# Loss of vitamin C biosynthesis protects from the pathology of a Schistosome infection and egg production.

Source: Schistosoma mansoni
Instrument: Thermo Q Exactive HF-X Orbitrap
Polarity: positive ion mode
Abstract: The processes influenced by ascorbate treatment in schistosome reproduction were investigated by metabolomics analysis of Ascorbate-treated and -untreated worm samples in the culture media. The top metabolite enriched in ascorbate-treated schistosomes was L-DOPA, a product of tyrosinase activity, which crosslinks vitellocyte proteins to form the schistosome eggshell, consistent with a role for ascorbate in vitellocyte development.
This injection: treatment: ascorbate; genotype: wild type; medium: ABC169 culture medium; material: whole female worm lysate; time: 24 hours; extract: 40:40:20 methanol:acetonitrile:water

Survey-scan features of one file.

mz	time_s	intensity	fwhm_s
794.296	441	4.6e5	7
469.196	441	4.4e5	16
445.161	441	3.6e5	10
781.854	441	3.2e5	19
725.241	441	3.1e5	8
125.000	442	1.9e6	10
361.087	442	6.2e5	11
545.179	442	5.9e5	8
125.071	442	4.1e5	11
355.233	442	3.9e5	9
120.041	442	3.8e5	9
483.118	442	3.7e5	9
116.107	442	3.7e5	23
230.095	442	3.2e5	14
247.166	442	3.1e5	25
254.722	442	3.0e5	8
362.083	443	2.8e6	10
298.063	443	2.3e6	12
484.113	443	1.7e6	14
446.158	443	1.5e6	8
468.140	443	1.4e6	10
259.107	443	1.4e6	9
86.096	443	1.3e6	15
284.106	443	1.1e6	7
104.071	443	1.1e6	12
225.401	443	7.2e5	24
236.992	443	4.3e5	15
280.004	443	3.7e5	9
448.142	443	3.2e5	7
467.143	443	3.2e5	12
77.866	443	2.6e5	17
77.820	443	2.4e5	14
90.070	445	2.3e6	9
91.052	445	9.8e5	9
98.984	445	9.0e5	10
225.400	445	7.5e5	16
300.470	445	3.6e5	16
77.809	445	2.7e5	18
118.063	445	2.2e5	25
402.179	445	2.2e5	12
77.877	445	1.9e5	44
129.065	446	2.7e6	15
90.057	446	2.6e6	7
268.103	446	6.0e5	18
230.078	446	4.9e5	14
217.129	446	2.0e5	7
185.032	447	2.3e6	18
719.269	447	4.8e5	14
114.055	447	4.7e5	51
126.055	447	2.5e5	10
741.252	447	2.5e5	11
389.178	448	9.6e5	14
95.060	449	1.9e6	20
131.081	449	1.4e6	16
194.117	449	2.7e5	8
162.112	449	2.1e5	7
191.040	450	4.9e5	15
206.055	450	1.6e5	5
686.096	451	9.3e5	12
90.040	451	8.9e5	11
104.088	451	4.8e5	12
596.074	451	2.6e5	9
575.096	451	2.6e5	15
132.066	452	8.8e5	11
126.022	452	5.5e5	9
349.116	452	2.5e5	8
73.789	452	1.6e5	10
114.066	454	2.6e6	9
401.157	454	3.4e5	8
91.054	454	2.5e5	22
132.087	455	1.0e6	8
132.071	455	7.3e5	17
72.056	455	4.1e5	15
687.099	455	2.0e5	9
77.821	455	1.7e5	31
564.048	456	4.2e5	11
702.070	456	3.1e5	11
134.081	457	8.2e5	9
132.089	457	6.0e5	9
229.118	457	5.1e5	19
132.062	457	4.2e5	8
344.167	457	2.3e5	10
101.071	458	2.5e6	9
133.074	458	1.9e6	8
115.050	458	3.6e5	11
207.014	458	3.6e5	14
86.035	458	2.2e5	15
187.030	458	2.0e5	14
199.180	458	1.9e5	11
338.181	459	3.7e5	11
97.040	459	2.2e5	33
82.065	459	1.9e5	22
343.163	460	1.6e6	16
128.070	460	6.9e5	32
168.002	460	5.8e5	10
131.678	460	4.3e5	9
132.477	460	3.6e5	8
374.214	460	2.0e5	7
664.144	460	1.5e5	18
314.112	462	1.4e6	6
148.073	462	9.6e5	12
146.081	462	9.0e5	8
147.083	462	7.7e5	9
249.155	462	6.0e5	17
351.109	462	5.6e5	9
147.063	462	5.5e5	11
147.066	462	4.9e5	11
247.128	462	4.2e5	10
72.044	462	3.8e5	9
299.112	462	3.4e5	7
131.047	462	3.4e5	14
350.074	462	1.9e5	20
168.026	462	1.8e5	9
205.999	463	1.3e6	14
147.082	463	9.7e5	15
168.084	463	9.1e5	6
80.049	463	6.2e5	27
357.061	463	5.9e5	10
130.054	463	5.7e5	9
147.091	463	4.0e5	9
300.470	463	2.9e5	15
168.056	463	2.5e5	9
383.098	463	2.3e5	14
130.061	463	2.1e5	7
367.138	463	2.1e5	7
295.102	463	1.8e5	22
187.126	463	1.8e5	28
524.097	464	1.2e6	8
168.039	464	7.6e5	11
540.070	464	3.7e5	9
337.075	464	3.0e5	9
691.133	464	2.7e5	7
669.152	464	1.8e5	7
168.047	465	1.4e6	11
168.084	465	1.0e6	14
169.040	465	6.4e5	9
502.115	465	3.7e5	8
151.017	465	3.2e5	5
168.051	465	2.7e5	7
258.144	465	2.6e5	8
84.030	465	2.5e5	14
168.036	465	2.1e5	7
88.076	466	1.6e6	16
168.048	466	1.2e6	7
126.022	466	7.9e5	10
168.049	466	7.2e5	9
169.043	466	5.0e5	7
116.034	466	3.2e5	8
84.059	466	2.5e5	14
168.027	466	1.9e5	6
515.105	467	1.1e6	10
87.044	467	5.2e5	7
379.130	467	3.9e5	8
204.995	467	2.6e5	15
170.057	467	2.4e5	9
322.106	467	2.0e5	8
310.175	467	1.9e5	19
951.378	467	1.7e5	9
361.182	467	1.5e5	6
385.152	467	1.3e5	16
574.093	468	1.8e6	8
831.151	468	1.6e6	8
542.067	468	1.3e6	10
524.056	468	7.2e5	10
332.561	468	6.3e5	7
951.042	468	3.5e5	11
323.144	468	2.7e5	15
1011.177	468	1.7e5	6
502.371	468	1.3e5	8
107.060	468	1.2e5	8
475.126	469	8.9e5	9
87.055	469	8.3e5	13
428.035	469	6.7e5	8
462.144	469	6.1e5	10
184.068	469	5.1e5	13
225.401	469	3.5e5	5
73.789	469	3.5e5	8
702.070	469	2.7e5	8
315.096	469	2.5e5	7
853.133	469	2.5e5	10
531.135	469	2.4e5	7
203.113	469	2.2e5	7
497.108	469	2.1e5	6
308.189	469	1.4e5	18
155.042	469	1.3e5	11
150.064	471	3.1e5	11
148.055	471	2.6e5	9
162.021	471	2.3e5	9
206.991	471	1.5e5	13
148.046	471	1.3e5	11
145.097	471	1.3e5	16
458.346	471	1.2e5	9
429.087	472	3.6e5	17
719.270	472	1.8e5	11
568.183	472	1.6e5	13
687.100	472	1.5e5	13
245.113	473	1.4e6	13
148.064	473	7.5e5	13
148.027	473	6.2e5	15
148.094	473	5.4e5	15
